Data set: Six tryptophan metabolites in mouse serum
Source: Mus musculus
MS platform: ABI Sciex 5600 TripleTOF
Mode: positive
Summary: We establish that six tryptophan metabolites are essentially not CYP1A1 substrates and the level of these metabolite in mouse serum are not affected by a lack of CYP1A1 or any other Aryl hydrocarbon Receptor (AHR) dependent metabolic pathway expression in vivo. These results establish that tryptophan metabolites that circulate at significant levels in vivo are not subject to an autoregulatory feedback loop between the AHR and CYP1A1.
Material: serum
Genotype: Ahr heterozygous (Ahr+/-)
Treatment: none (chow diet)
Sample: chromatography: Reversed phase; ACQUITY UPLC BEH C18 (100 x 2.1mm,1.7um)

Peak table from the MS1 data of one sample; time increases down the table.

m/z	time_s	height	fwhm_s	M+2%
307.2617	777	9.8e2	31	-
617.3655	777	9.0e2	26	-
475.2940	777	7.7e2	21	-
445.3294	777	7.5e2	21	-
550.3388	780	1.7e3	18	-
475.3392	780	9.2e2	39	-
577.2766	780	7.5e2	34	-
281.6196	780	6.8e2	44	-
788.6711	780	5.8e2	21	-
630.2579	780	5.5e2	21	-
381.3135	782	7.3e2	21	-
793.5497	782	6.7e2	18	-
443.3136	785	2.1e3	21	-
473.3266	785	1.5e3	23	-
446.3295	785	1.1e3	18	-
537.2879	785	8.9e2	36	-
588.3644	787	1.7e3	13	-
400.3287	787	1.7e3	18	-
167.0700	787	1.6e3	8	-
509.2816	787	8.7e2	21	-
455.3491	787	6.9e2	13	-
126.9611	787	5.0e2	41	-
386.3255	790	2.0e3	16	-
485.2368	790	6.5e2	23	-
506.3280	793	1.8e3	16	-
489.3059	793	1.6e3	16	-
485.2898	793	1.4e3	10	-
317.2107	793	1.0e3	26	-
493.2966	793	9.4e2	21	-
492.3064	795	2.2e3	10	-
460.3411	795	1.2e3	16	-
476.2887	795	1.2e3	26	-
357.2019	795	1.2e3	18	-
295.2261	795	7.5e2	13	-
83.9963	795	6.7e2	60	-
407.2381	795	4.3e2	13	-
650.3882	798	1.7e3	13	-
522.3232	798	1.2e3	18	-
411.3244	798	1.1e3	23	-
399.2680	798	9.1e2	16	-
